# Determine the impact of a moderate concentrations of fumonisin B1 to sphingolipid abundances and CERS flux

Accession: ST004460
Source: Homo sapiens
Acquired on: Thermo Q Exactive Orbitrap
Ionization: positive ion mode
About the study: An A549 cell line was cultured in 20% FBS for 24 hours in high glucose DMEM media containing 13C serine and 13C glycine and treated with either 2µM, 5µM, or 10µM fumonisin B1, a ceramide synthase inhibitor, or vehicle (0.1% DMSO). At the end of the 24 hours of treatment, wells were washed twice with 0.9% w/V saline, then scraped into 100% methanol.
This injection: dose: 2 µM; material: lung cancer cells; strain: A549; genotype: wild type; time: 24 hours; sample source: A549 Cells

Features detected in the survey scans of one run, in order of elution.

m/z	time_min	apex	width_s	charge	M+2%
908.633	13.32	2.0e5	5	1	103
1282.101	13.32	1.5e5	4	-	-
719.729	13.32	1.5e5	5	-	-
737.759	13.32	1.4e5	8	-	-
868.656	13.33	4.2e5	6	-	-
732.591	13.33	2.5e5	7	1	-
619.623	13.33	1.9e5	6	-	-
621.547	13.33	1.6e5	6	-	-
857.714	13.34	4.7e5	7	1	86
784.624	13.34	2.5e5	5	-	-
874.622	13.34	1.9e5	8	-	-
1237.343	13.34	1.7e5	5	-	-
659.502	13.34	1.7e5	8	-	-
628.539	13.34	1.6e5	12	-	-
643.528	13.35	1.6e6	8	1	-
850.634	13.35	9.1e5	7	1	104
736.755	13.35	3.0e5	6	-	-
709.613	13.35	1.6e5	6	1	-
838.706	13.35	2.4e5	5	-	-
741.711	13.35	2.2e5	8	1	-
872.616	13.35	1.7e5	6	1	-
809.627	13.35	1.6e5	13	-	-
849.683	13.36	6.2e5	9	-	-
605.541	13.36	1.6e5	7	-	-
667.528	13.37	7.0e5	5	1	-
645.547	13.37	4.3e5	5	1	-
854.710	13.37	4.0e5	6	1	106
627.536	13.37	3.2e5	24	-	-
915.666	13.37	1.9e5	9	-	-
689.592	13.37	1.7e5	15	-	-
942.697	13.37	1.5e5	24	1	-
662.573	13.38	1.5e6	5	1	13
876.690	13.38	3.3e5	12	1	102
616.603	13.38	3.1e5	7	1	37
341.305	13.38	3.1e5	18	-	-
836.697	13.38	2.7e5	5	1	-
566.523	13.39	1.4e5	15	-	-
1442.406	13.40	4.4e5	5	1	-
600.557	13.40	2.8e5	6	1	-
914.663	13.41	3.1e5	7	-	-
789.686	13.41	2.5e5	5	-	-
827.638	13.41	2.3e5	10	-	-
905.697	13.41	2.0e5	8	-	-
605.513	13.41	1.9e5	6	1	-
565.520	13.42	3.7e5	14	-	-
790.624	13.42	1.9e5	15	-	-
891.666	13.42	3.4e5	12	-	-
831.669	13.42	3.3e5	11	-	-
780.590	13.43	5.8e5	8	1	-
968.763	13.43	1.4e5	12	-	-
838.671	13.44	1.7e5	5	-	-
890.663	13.45	5.3e5	14	-	-
802.571	13.45	1.9e5	8	1	-
798.637	13.45	1.4e5	10	1	-
646.615	13.46	8.4e5	6	1	47
776.655	13.46	8.3e5	9	1	-
830.666	13.46	6.4e5	12	-	-
686.607	13.46	3.8e5	6	1	56
664.625	13.47	4.9e5	6	1	48
820.659	13.47	2.1e5	8	1	-
615.581	13.48	1.4e6	7	1	17
815.639	13.48	1.8e5	9	-	-
310.311	13.49	3.0e5	6	-	-
717.713	13.49	2.1e5	12	-	-
734.739	13.49	1.7e5	9	1	-
693.544	13.49	1.5e5	13	1	-
919.700	13.49	6.9e5	10	-	-
692.656	13.49	2.0e5	5	1	-
822.636	13.50	2.1e5	9	-	-
966.757	13.51	6.2e5	12	1	-
800.654	13.52	1.2e6	8	1	-
632.634	13.52	8.1e5	5	1	-
1498.413	13.52	4.9e5	17	1	-
854.809	13.52	2.3e5	18	-	-
850.653	13.52	1.8e5	4	-	-
659.635	13.52	1.4e5	5	-	-
852.661	13.52	1.4e5	5	-	-
794.688	13.53	1.6e6	5	1	-
1250.130	13.53	1.3e6	4	1	35
634.641	13.53	9.6e5	5	1	-
630.598	13.53	9.1e5	5	-	-
614.577	13.53	9.1e5	5	-	-
772.275	13.53	6.7e5	5	1	52
635.553	13.53	5.1e5	5	-	-
343.315	13.53	1.9e5	4	-	-
652.652	13.53	1.9e5	7	-	-
694.518	13.53	1.9e5	4	-	-
940.678	13.53	1.7e5	17	-	-
916.741	13.53	1.5e5	11	-	-
917.745	13.53	1.5e5	9	-	-
823.640	13.53	1.4e5	4	-	-
918.697	13.54	1.1e6	12	-	-
595.561	13.54	6.8e5	5	-	-
1405.270	13.54	6.5e5	5	-	-
1245.175	13.54	5.8e5	3	1	34
857.684	13.54	5.8e5	8	-	-
626.573	13.54	5.3e5	6	1	-
1300.145	13.54	4.5e5	4	1	44
760.623	13.54	4.5e5	5	1	-
893.743	13.54	4.3e5	27	-	-
1295.192	13.54	1.5e5	2	-	-
789.752	13.54	1.4e5	9	-	-
652.533	13.55	1.2e6	5	1	8
1399.311	13.55	4.1e5	5	1	49
1503.411	13.55	3.0e5	17	1	-
331.315	13.55	2.0e5	4	-	-
500.473	13.56	1.1e6	9	1	-
394.337	13.56	6.6e5	5	1	-
591.535	13.56	4.6e5	6	1	-
680.613	13.56	4.6e5	4	-	-
1553.447	13.56	2.0e5	8	1	94
685.568	13.56	1.9e5	4	-	-
643.604	13.56	1.5e5	6	-	-
646.582	13.56	1.5e6	5	1	11
856.680	13.56	1.1e6	8	-	-
784.734	13.56	1.1e6	10	-	-
805.708	13.56	9.5e5	6	1	17
803.701	13.56	6.7e5	6	1	-
702.549	13.56	6.4e5	5	1	-
1404.267	13.56	6.3e5	5	-	-
840.720	13.56	3.7e5	4	-	-
838.714	13.56	2.8e5	2	-	-
862.702	13.56	2.6e5	4	-	-
1406.273	13.56	2.6e5	6	1	-
860.695	13.56	2.3e5	5	1	-
530.528	13.56	1.9e5	4	-	-
858.686	13.56	1.8e5	12	-	-
878.661	13.56	1.8e5	14	1	-
813.771	13.56	1.8e5	11	1	-
806.605	13.56	1.7e5	9	1	-
1450.331	13.56	1.6e5	4	1	-
550.629	13.56	1.6e5	7	-	-
1276.251	13.56	1.5e5	4	-	-
648.674	13.57	3.1e5	6	-	-
876.796	13.57	2.4e5	14	1	-
822.709	13.57	2.3e5	4	1	-
1454.270	13.57	2.2e5	6	1	62
663.587	13.57	2.0e5	5	-	-
645.655	13.57	1.8e5	9	-	-
539.498	13.57	1.7e5	8	-	-
784.623	13.58	7.4e5	10	1	-
874.669	13.58	2.4e5	6	1	-
944.711	13.58	2.0e5	17	-	-
824.651	13.59	5.0e5	7	1	-
916.678	13.59	4.0e5	10	1	-
1559.404	13.59	2.4e5	5	1	-
684.650	13.59	2.0e5	7	1	-
806.670	13.60	7.9e5	9	1	-
647.671	13.60	6.0e5	7	-	-
896.645	13.60	3.3e5	12	-	-
1451.256	13.60	3.0e5	7	1	107
1204.315	13.60	2.8e5	6	1	102
1502.270	13.60	1.7e5	4	1	99
877.323	13.60	1.5e5	12	-	-
853.806	13.61	6.3e5	25	-	-
847.717	13.61	4.9e5	7	1	-
1630.394	13.61	2.8e5	4	1	-
827.672	13.61	2.5e5	8	-	-
1236.045	13.61	2.3e5	5	2	-
922.661	13.61	2.3e5	15	-	-
1652.379	13.61	1.4e5	5	1	-
845.711	13.62	4.1e5	6	1	-
924.668	13.62	3.0e5	10	1	-
1654.384	13.62	2.6e5	4	1	49
831.723	13.62	2.4e5	8	-	-
778.609	13.62	1.9e5	8	1	105
778.553	13.62	1.8e5	15	-	-
855.663	13.63	1.1e6	7	-	-
853.657	13.63	9.2e5	7	1	-
897.649	13.63	5.7e5	12	1	40
839.187	13.63	4.8e5	5	1	-
714.604	13.63	2.4e5	9	1	-
635.617	13.63	2.1e5	8	-	-
838.184	13.63	1.8e5	6	-	-
654.630	13.63	1.8e5	5	-	-
1289.023	13.63	1.7e5	5	-	-
921.692	13.63	1.5e5	4	-	-
875.791	13.63	4.1e5	17	-	-
1246.034	13.63	3.8e5	6	2	-
1235.042	13.63	2.4e5	4	2	-
704.516	13.63	1.8e5	18	-	-
822.580	13.63	1.4e5	41	-	-
895.642	13.64	5.0e5	13	-	-
636.620	13.64	3.8e5	6	-	-
883.699	13.64	3.1e5	10	-	-
652.624	13.64	1.9e5	6	-	-
923.664	13.64	1.9e5	12	-	-
662.645	13.64	1.8e5	6	-	-
792.782	13.64	1.7e5	20	-	-
624.620	13.65	8.1e5	6	1	-
824.697	13.65	5.5e5	6	1	66
1290.025	13.65	1.5e5	5	-	-
808.623	13.66	6.6e5	7	1	-
646.602	13.66	5.1e5	5	1	-
664.652	13.66	1.4e5	5	-	-
832.727	13.66	1.4e5	2	-	-
606.610	13.67	1.6e6	5	1	-
604.603	13.67	1.3e6	6	1	-
852.802	13.67	1.2e6	21	-	-
850.669	13.67	4.6e5	8	-	-
644.596	13.67	3.9e5	6	1	-
616.464	13.67	1.4e5	54	-	-
537.525	13.68	9.9e5	6	1	-
555.535	13.68	9.2e5	5	1	-
622.614	13.68	8.6e5	6	1	-
577.517	13.68	6.6e5	6	1	-
874.787	13.68	4.2e5	18	-	-
780.709	13.68	1.8e5	26	1	-
857.758	13.68	1.7e5	25	-	-
880.677	13.68	1.5e5	6	-	-
652.588	13.68	1.4e5	9	-	-
828.684	13.69	5.7e5	14	-	-
1445.362	13.69	3.3e5	4	1	50
572.562	13.69	2.0e5	5	-	-
894.745	13.69	1.7e5	20	-	-
747.611	13.69	1.6e5	6	-	-
863.698	13.70	1.3e6	9	1	109
819.668	13.70	7.0e5	8	-	-
628.552	13.70	3.2e5	13	1	-
840.648	13.70	2.6e5	7	1	-
1423.379	13.70	2.2e5	5	1	-
1472.374	13.70	1.7e5	3	-	-
617.551	13.70	1.4e5	9	-	-
693.629	13.70	8.9e5	6	1	-
1310.341	13.70	8.3e5	4	1	38
876.685	13.70	4.7e5	8	1	-
607.652	13.70	2.8e5	6	-	-
1492.350	13.70	2.7e5	5	1	-
1060.641	13.70	2.5e5	10	1	-
851.672	13.70	2.3e5	10	-	-
669.544	13.70	1.7e5	17	-	-
1332.322	13.71	1.6e6	5	1	53
676.649	13.71	1.0e6	5	-	-
1331.316	13.71	3.1e5	4	-	-
829.688	13.71	2.9e5	15	1	-
906.696	13.71	2.6e5	8	1	-
618.646	13.71	1.7e5	5	-	-
319.284	13.71	1.7e5	15	-	-
1299.263	13.71	1.5e5	5	1	-
1044.618	13.71	1.4e5	10	-	-
818.666	13.72	1.2e6	7	-	-
624.571	13.72	7.3e5	12	1	-
620.619	13.72	4.9e5	10	-	-
1325.279	13.72	3.2e5	5	1	-
635.651	13.72	1.8e5	4	-	-
713.727	13.72	1.8e5	3	-	-
614.615	13.73	3.4e5	6	1	-
882.696	13.73	3.0e5	16	-	-
1305.303	13.73	2.8e5	4	1	-
1144.349	13.73	2.2e5	4	1	88
820.671	13.73	2.1e5	6	-	-
1279.239	13.73	1.6e5	5	1	-
613.612	13.73	1.5e5	5	-	-
670.612	13.74	1.6e6	6	1	-
1327.285	13.74	5.1e5	4	1	38
612.608	13.74	2.2e5	6	-	-
1304.300	13.74	2.0e5	4	-	-
688.593	13.74	1.7e5	6	-	-
619.616	13.75	1.0e6	10	-	-
892.740	13.75	6.4e5	29	-	-
661.615	13.75	3.4e5	16	-	-
846.672	13.76	2.9e5	7	-	-
847.676	13.76	2.5e5	6	1	-
1269.157	13.76	1.9e5	4	1	-
341.305	13.76	1.3e6	6	1	-
1274.196	13.76	4.0e5	5	1	39
679.432	13.76	1.9e5	5	1	-
802.634	13.77	1.1e6	13	1	93
635.502	13.77	3.4e5	6	-	-
597.546	13.77	1.4e5	5	-	-
313.274	13.78	8.5e5	7	1	-
537.572	13.78	7.2e5	5	1	-
824.615	13.78	3.0e5	13	1	83
662.618	13.78	1.9e5	9	-	-
740.620	13.78	1.7e5	5	1	-
1216.068	13.78	1.5e5	4	1	-
852.685	13.82	1.3e6	9	1	16
563.541	13.82	4.5e5	7	1	-
598.578	13.82	1.9e5	7	1	-
603.534	13.83	4.7e5	7	1	-
581.552	13.83	3.3e5	6	1	-
866.663	13.83	8.9e5	11	1	14
1362.947	13.83	3.1e5	7	-	-
1516.424	13.83	3.0e5	6	1	-
810.639	13.83	2.4e5	13	1	-
828.650	13.84	1.1e6	8	1	85
850.632	13.84	2.9e5	8	1	81
687.630	13.84	2.3e5	9	1	-
636.630	13.84	1.7e5	7	-	-
690.605	13.85	1.9e5	13	1	-
1363.950	13.86	2.8e5	7	1	-
606.619	13.86	1.6e5	6	-	-
1367.903	13.86	1.5e5	8	-	-
822.675	13.87	1.1e6	8	1	16
943.760	13.88	3.0e5	12	1	-
850.703	13.88	2.1e5	6	-	-
753.429	13.88	1.4e5	5	-	-
848.697	13.89	1.8e5	7	1	-
828.721	13.90	2.7e5	6	-	-
367.321	13.90	2.3e5	6	-	-
826.716	13.90	2.2e5	5	1	-
942.757	13.90	4.6e5	12	-	-
805.644	13.90	4.0e5	14	1	-
624.630	13.92	2.2e5	7	1	-
892.679	13.93	1.3e6	10	1	11
661.518	13.93	3.0e5	7	1	-
623.562	13.93	1.4e5	7	-	-
339.290	13.94	5.6e5	6	1	-
626.637	13.94	3.3e5	6	1	-
674.646	13.94	1.7e5	6	1	-
656.635	13.95	2.3e5	6	1	110
841.705	13.96	5.3e5	7	1	-
522.562	13.96	2.9e5	6	1	-
632.637	13.96	1.5e5	3	1	-
874.632	13.97	1.5e5	6	1	-
854.656	13.98	9.9e5	6	1	13
852.651	13.98	7.3e5	6	1	-
876.637	13.98	2.4e5	5	1	-
880.835	13.99	2.0e5	29	-	-
688.623	14.01	1.2e6	6	1	-
944.713	14.01	4.3e5	7	1	-
706.603	14.01	1.9e5	6	1	-
666.641	14.02	1.3e6	6	1	-
652.655	14.02	4.6e5	6	-	-
1394.921	14.02	1.7e5	7	1	-
830.721	14.03	1.3e6	9	-	-
856.725	14.03	7.0e5	6	1	110
1371.936	14.03	1.6e5	7	1	49
676.664	14.03	1.4e5	5	-	-
878.705	14.04	6.3e5	13	1	100
838.715	14.04	4.1e5	6	1	88
878.666	14.04	3.0e5	6	1	107
1388.963	14.04	4.4e5	7	1	46
859.733	14.04	4.0e5	7	1	67
1393.919	14.04	2.4e5	7	-	-
653.656	14.04	2.3e5	5	-	-
620.626	14.05	8.8e5	6	1	7
638.637	14.05	5.6e5	5	1	-
619.623	14.05	5.0e5	6	-	-
851.700	14.05	4.8e5	9	1	109
918.695	14.05	3.7e5	19	1	-
780.782	14.05	1.5e5	10	1	-
894.698	14.06	1.0e6	8	1	-
618.620	14.06	7.7e5	6	-	-
660.617	14.06	5.0e5	9	-	-
636.630	14.06	5.0e5	5	1	-
658.612	14.06	3.6e5	6	1	-
916.679	14.06	1.6e5	8	1	-
1027.296	14.06	1.4e5	10	-	-
666.605	14.07	7.1e5	8	1	9
671.560	14.08	4.1e5	9	1	9
631.568	14.09	4.0e5	9	1	10
637.625	14.12	2.6e5	5	1	-
664.653	14.12	2.2e5	6	1	-
716.620	14.12	1.9e5	12	1	-
645.639	14.12	1.4e5	6	-	-
646.642	14.13	3.5e5	6	1	-
686.635	14.13	2.1e5	6	1	-
662.646	14.13	1.4e5	6	-	-
644.635	14.14	2.0e5	6	-	-
942.695	14.15	3.0e5	8	1	-
846.295	14.16	4.0e5	5	1	60
778.803	14.17	1.8e5	8	1	-
783.759	14.17	1.6e5	9	1	-
786.639	14.19	4.6e5	8	1	15
858.697	14.19	4.6e5	16	-	-
880.742	14.20	1.4e5	16	1	23
992.773	14.21	1.5e5	13	1	-
859.701	14.23	2.6e5	15	-	-
1414.980	14.25	3.5e5	8	1	41
946.729	14.25	2.4e5	12	1	19
1419.935	14.25	1.7e5	8	1	44
804.686	14.26	2.9e5	10	1	-
828.686	14.27	3.0e5	12	-	-
840.731	14.28	2.5e5	6	1	-
862.713	14.28	1.9e5	7	1	-
864.720	14.29	2.8e5	6	-	-
842.738	14.30	2.9e5	6	-	-
829.690	14.30	1.5e5	10	-	-
621.630	14.30	1.4e5	6	1	-
812.656	14.31	1.4e5	9	1	-
1364.964	14.34	3.9e5	7	1	34
1369.919	14.34	2.0e5	7	1	37
1590.444	14.34	1.6e5	6	1	-
884.712	14.35	6.3e5	13	1	15
1351.377	14.37	7.0e5	12	1	-
897.634	14.37	1.5e5	6	1	-
854.701	14.38	2.0e5	13	1	-
1355.374	14.38	2.2e5	14	1	-
558.559	14.38	1.7e5	6	1	-
1350.375	14.40	5.4e5	12	-	-
1353.375	14.41	5.7e5	13	1	-
830.701	14.45	8.8e5	10	1	14
664.652	14.45	2.4e5	5	-	-
943.759	14.45	1.6e5	15	-	-
769.712	14.45	5.7e5	12	1	-
918.756	14.45	3.3e5	33	-	-
852.683	14.45	1.5e5	12	-	-
614.624	14.47	4.5e5	6	-	-
922.727	14.47	4.3e5	10	1	-
